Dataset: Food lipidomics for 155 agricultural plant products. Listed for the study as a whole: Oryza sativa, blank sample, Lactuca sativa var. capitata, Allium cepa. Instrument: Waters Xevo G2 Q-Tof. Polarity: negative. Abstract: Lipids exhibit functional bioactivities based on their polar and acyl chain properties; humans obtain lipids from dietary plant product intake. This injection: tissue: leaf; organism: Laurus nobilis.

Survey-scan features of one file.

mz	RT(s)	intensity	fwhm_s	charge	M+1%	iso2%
691.438	325	3.5e2	5	-	-	-
144.880	325	8.3e2	3	-	-	-
191.019	325	7.1e2	6	-	-	-
783.633	325	4.4e2	5	1	61	-
863.648	325	3.9e2	6	-	-	-
951.509	325	2.6e2	7	-	-	-
712.607	326	4.4e2	4	-	-	-
702.584	326	4.2e2	4	1	65	-
829.631	327	7.9e2	6	-	-	-
1077.727	328	6.0e2	6	-	-	-
199.805	328	4.1e2	8	-	-	-
858.614	328	3.9e2	6	-	-	-
881.616	328	3.8e2	5	-	-	-
107.026	328	2.7e2	8	-	-	-
197.811	329	6.0e2	6	-	-	-
1000.741	329	5.8e2	4	-	-	-
767.410	329	3.4e2	7	-	-	-
672.467	330	6.3e2	6	-	-	-
1032.509	330	5.7e2	5	-	-	-
868.649	330	4.7e2	4	-	-	-
1001.725	330	4.4e2	6	-	-	-
881.657	330	3.8e2	3	-	-	-
892.667	331	6.0e2	6	-	-	-
320.725	331	2.7e2	6	-	-	-
299.198	331	4.5e2	7	-	-	-
968.544	331	2.2e2	6	-	-	-
981.536	332	4.5e2	5	-	-	-
810.606	332	3.6e2	4	-	-	-
965.536	332	2.3e2	7	-	-	-
958.551	332	2.2e2	3	-	-	-
999.569	333	8.6e2	4	1	85	-
1025.568	333	7.2e2	6	-	-	-
1083.558	333	7.1e2	6	1	53	-
880.633	333	6.1e2	3	-	-	-
1021.547	333	4.3e2	5	-	-	-
995.582	333	3.0e2	8	-	-	-
485.279	333	2.8e2	5	-	-	-
1022.529	333	6.2e2	6	-	-	-
219.847	333	4.8e2	4	-	-	-
1031.545	333	4.5e2	4	-	-	-
1015.547	333	3.2e2	4	1	70	-
985.539	333	2.6e2	2	-	-	-
1003.555	334	7.0e2	4	1	98	-
1002.572	334	5.4e2	6	-	-	-
804.591	334	5.0e2	3	-	-	-
1081.414	334	3.4e2	4	-	-	-
1073.390	334	2.9e2	4	-	-	-
481.467	334	2.7e2	6	-	-	-
959.541	334	2.2e2	6	-	-	-
1007.538	335	6.9e2	7	-	-	-
531.444	335	6.2e2	5	-	-	-
199.810	335	3.2e2	6	-	-	-
1567.000	335	2.6e2	4	-	-	-
1565.014	335	2.3e2	5	-	-	-
685.623	336	4.8e2	4	-	-	-
1244.811	336	2.4e2	4	-	-	-
967.557	336	1.9e2	7	-	-	-
1005.728	336	2.3e2	7	-	-	-
299.205	337	3.3e2	3	-	-	-
692.438	337	2.2e2	4	-	-	-
698.479	337	2.1e2	6	-	-	-
320.720	337	3.2e2	5	-	-	-
180.861	337	3.2e2	6	-	-	-
684.622	338	4.9e2	4	-	-	-
485.290	338	3.4e2	4	-	-	-
691.439	338	2.8e2	5	-	-	-
322.720	339	6.5e2	10	-	-	-
694.443	339	6.2e2	2	-	-	-
734.470	339	2.7e2	5	-	-	-
714.624	339	2.4e2	7	-	-	-
111.010	339	2.4e2	8	-	-	-
1053.728	339	4.7e2	5	-	-	-
691.425	339	4.0e2	4	-	-	-
895.672	340	3.6e2	3	-	-	-
627.552	340	2.4e2	4	-	-	-
494.462	340	6.3e2	4	-	-	-
925.684	340	4.8e2	3	-	-	-
320.709	340	3.9e2	4	-	-	-
674.476	340	3.7e2	6	-	-	-
148.051	340	1.9e2	6	-	-	-
726.634	341	8.2e2	4	1	44	-
743.625	341	7.6e2	4	-	-	-
976.541	341	2.9e2	3	-	-	-
1054.731	341	2.8e2	4	-	-	-
924.663	341	2.0e2	3	-	-	-
827.621	342	7.4e2	4	-	-	-
672.475	342	6.2e2	4	-	-	-
680.621	342	4.0e2	3	1	70	-
101.937	342	2.3e2	5	-	-	-
781.625	342	8.1e2	4	-	-	-
828.629	342	8.0e2	2	-	-	-
1029.734	342	7.5e2	4	-	-	-
1073.753	342	5.1e2	4	1	84	-
954.510	342	4.0e2	2	-	-	-
1070.719	343	5.4e2	3	1	77	-
744.630	343	4.8e2	3	-	-	-
840.603	343	4.2e2	1	1	69	-
219.842	343	4.1e2	2	-	-	-
107.024	343	3.3e2	2	-	-	-
698.492	343	2.8e2	4	-	-	-
